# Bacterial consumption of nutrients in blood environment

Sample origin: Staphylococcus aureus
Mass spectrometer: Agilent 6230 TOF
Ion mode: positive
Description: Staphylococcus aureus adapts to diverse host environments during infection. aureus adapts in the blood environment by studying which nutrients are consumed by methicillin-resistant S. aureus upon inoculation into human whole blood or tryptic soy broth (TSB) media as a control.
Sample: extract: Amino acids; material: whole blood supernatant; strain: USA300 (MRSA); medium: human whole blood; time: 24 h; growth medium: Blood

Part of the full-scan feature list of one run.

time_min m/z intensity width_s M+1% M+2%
9.29 426.822 1.3e4 27 - -
9.29 163.948 1.3e4 27 - -
9.29 510.784 1.1e4 27 - -
9.29 108.945 9.8e3 27 - -
9.29 401.267 9.7e3 27 - -
9.29 358.979 8.7e3 27 - -
9.29 321.135 8.2e3 27 - -
9.29 472.110 8.0e3 27 - -
9.29 445.293 7.8e3 27 - -
9.29 559.288 7.4e3 12 - -
9.29 360.833 7.2e3 27 - -
9.29 416.045 6.8e3 27 - -
9.31 400.132 2.9e4 259 - -
9.31 277.116 1.3e4 97 - -
9.31 534.792 1.1e4 16 - -
9.31 475.333 9.0e3 14 - -
9.31 397.241 7.5e3 10 - -
9.31 484.822 6.7e3 20 - -
9.33 123.018 3.5e4 219 - -
9.33 200.078 1.6e4 23 - -
9.33 292.131 8.9e3 63 - -
9.34 415.043 3.1e4 27 - -
9.34 415.281 2.8e4 27 31 -
9.34 179.092 2.2e4 27 - -
9.34 473.103 1.8e4 27 - -
9.34 200.066 1.7e4 18 - -
9.34 69.041 1.6e4 27 - -
9.34 87.051 1.4e4 27 - -
9.34 526.769 1.1e4 28 - -
9.34 236.124 7.5e3 27 - -
9.34 680.473 7.5e3 21 - -
9.34 482.276 6.4e3 27 - -
9.36 131.113 2.9e4 27 - -
9.36 186.219 2.6e4 27 - -
9.36 489.211 1.9e4 27 - -
9.36 516.244 1.8e4 27 - -
9.36 262.179 1.6e4 27 - -
9.36 503.335 1.4e4 27 - -
9.36 90.087 1.4e4 27 - -
9.36 328.284 1.4e4 27 - -
9.36 338.341 1.4e4 27 - -
9.36 448.254 1.2e4 27 37 -
9.36 453.210 9.6e3 27 - -
9.36 276.871 9.1e3 27 - -
9.36 435.201 8.4e3 27 - -
9.36 182.135 8.1e3 21 - -
9.36 231.100 8.0e3 27 - -
9.36 357.240 7.5e3 27 - -
9.36 576.494 7.3e3 27 - -
9.36 460.310 7.1e3 27 - -
9.36 199.175 6.9e3 21 - -
9.36 555.369 6.9e3 27 - -
9.36 394.246 6.7e3 27 - -
9.36 440.216 6.3e3 27 - -
9.36 578.385 6.3e3 27 - -
9.36 282.278 6.3e3 27 - -
9.38 131.124 2.9e4 90 - -
9.39 294.206 2.7e4 27 28 -
9.39 274.077 2.2e4 27 - -
9.39 150.124 1.5e4 27 - -
9.39 127.012 1.4e4 27 - -
9.39 208.882 1.1e4 27 - -
9.39 269.099 1.1e4 27 - -
9.39 292.119 9.6e3 27 - -
9.39 350.325 9.2e3 27 - -
9.39 158.150 8.7e3 27 - -
9.39 310.202 8.2e3 27 - -
9.39 266.154 8.0e3 21 - -
9.39 55.026 7.2e3 27 - -
9.39 84.907 6.8e3 27 - -
9.39 173.129 6.2e3 14 - -
9.41 124.021 7.4e3 133 - -
9.41 490.232 6.9e3 45 - -
9.43 188.207 1.6e4 169 - -
9.43 311.137 1.1e4 107 - -
9.43 416.292 9.3e3 150 - -
9.43 321.147 8.3e3 32 - -
9.43 245.127 6.6e3 47 - -
9.44 471.105 2.9e4 27 - -
9.44 400.124 2.9e4 27 - -
9.44 156.045 2.3e4 27 - -
9.44 417.041 2.0e4 27 - -
9.44 459.309 1.9e4 27 - -
9.44 124.077 1.7e4 27 - -
9.44 233.078 1.6e4 27 - -
9.44 275.075 1.5e4 27 - -
9.44 554.373 1.3e4 27 - -
9.44 112.996 1.0e4 27 - -
9.44 526.760 9.9e3 18 - -
9.44 424.286 8.4e3 27 41 -
9.44 635.413 7.6e3 24 - -
9.44 391.079 7.3e3 27 - -
9.44 124.012 7.2e3 27 - -
9.44 505.185 7.0e3 29 - -
9.44 397.222 6.6e3 20 - -
9.44 587.275 6.3e3 27 - -
9.46 236.137 7.7e3 28 - -
9.46 173.141 6.4e3 29 - -
9.48 484.258 3.4e4 18 - -
9.48 127.020 1.5e4 147 - -
9.48 365.174 9.4e3 92 - -
9.49 194.116 2.3e4 27 - -
9.49 342.860 1.7e4 27 - -
9.49 447.140 1.5e4 27 - -
9.49 257.101 1.4e4 27 - -
9.49 405.108 1.3e4 27 - -
9.49 277.105 1.2e4 27 - -
9.49 311.127 1.1e4 27 - -
9.49 497.256 9.7e3 27 - -
9.49 143.115 6.6e3 18 - -
9.49 149.972 6.4e3 27 - -
9.49 385.280 6.4e3 18 - -
9.51 256.178 1.4e4 143 - -
9.51 266.165 7.9e3 73 - -
9.51 322.198 7.7e3 10 - -
9.51 387.107 6.3e3 40 - -
9.51 440.225 6.2e3 97 - -
9.54 553.368 3.6e4 27 - -
9.54 178.121 2.5e4 27 - -
9.54 160.130 1.9e4 27 - -
9.54 78.087 1.3e4 27 - -
9.54 578.770 7.4e3 24 - -
9.54 409.187 6.7e3 27 - -
9.56 224.093 6.3e3 22 - -
9.58 113.005 1.0e4 107 - -
9.58 100.013 7.2e3 99 - -
9.59 131.999 2.2e4 27 - -
9.59 157.044 1.7e4 27 - -
9.59 133.083 1.2e4 27 - -
9.59 133.131 1.2e4 27 - -
9.59 120.102 9.7e3 27 - -
9.59 594.745 7.8e3 12 - -
9.61 460.317 7.6e3 168 - -
9.61 282.289 7.3e3 66 - -
9.61 385.292 7.1e3 22 - -
9.64 88.073 3.5e4 27 - -
9.64 144.979 2.4e4 27 - -
9.64 65.015 2.4e4 27 - -
9.64 174.935 1.7e4 27 - -
9.64 173.027 1.4e4 27 - -
9.64 149.014 1.1e4 27 - -
9.64 141.028 8.9e3 27 - -
9.64 103.125 7.1e3 12 - -
9.68 517.254 9.1e3 183 - -
9.68 295.220 8.5e3 54 - -
9.68 556.285 6.9e3 76 - -
9.69 769.156 8.0e3 263 - -
9.71 116.124 1.4e4 45 - -
9.71 112.901 1.3e4 88 - -
9.71 133.142 1.2e4 66 - -
9.71 147.108 1.2e4 14 - -
9.71 137.079 9.7e3 23 - -
9.73 146.119 2.4e4 54 - -
9.74 106.087 2.4e4 11 - -
9.74 429.308 9.2e3 14 - -
9.74 169.092 7.9e3 12 - -
9.74 293.177 6.2e3 8 - -
9.76 197.128 1.3e4 6 - -
9.84 124.085 1.8e4 30 - -
9.89 212.113 1.1e4 10 - -
9.91 316.951 1.1e4 15 - -
9.93 229.162 1.7e4 20 - -
9.93 278.995 1.4e4 14 - -
9.93 338.933 9.8e3 15 - -
9.93 263.022 9.4e3 16 - -
9.94 490.226 7.2e3 18 - -
9.98 300.977 1.6e4 16 - -
9.99 520.343 6.4e3 8 - -
10.03 578.392 8.2e3 404 - -
10.04 207.212 1.9e4 30 - -
10.13 258.153 1.5e4 15 - -
10.13 487.361 6.7e3 26 - -
10.13 277.118 6.4e3 12 - -
10.18 141.109 1.3e4 21 - -
10.18 125.065 9.1e3 24 - -
10.18 136.121 6.5e3 21 - -
10.19 84.915 8.7e3 59 - -
10.23 881.367 7.9e3 175 - -
10.24 147.103 1.9e4 33 - -
10.26 61.046 9.6e3 17 - -
10.29 141.112 1.5e4 9 - -
10.33 365.176 6.2e3 12 - -
10.34 278.994 2.0e4 11 - -
10.34 285.001 1.2e4 14 - -
10.34 487.363 8.2e3 131 - -
10.34 520.348 8.0e3 185 - -
10.34 290.072 6.3e3 19 - -
10.36 263.020 1.9e4 13 - -
10.36 316.949 1.1e4 14 - -
10.36 338.932 9.8e3 14 - -
10.39 300.975 2.1e4 15 - -
10.39 214.058 6.4e3 14 - -
10.41 322.958 1.1e4 17 - -
10.43 443.341 1.7e4 174 29 -
10.43 214.136 7.7e3 18 - -
10.43 277.114 6.7e3 16 - -
10.43 61.083 6.2e3 16 - -
10.44 490.233 6.8e3 15 - -
10.44 136.122 6.5e3 8 - -
10.46 255.054 2.7e4 16 - -
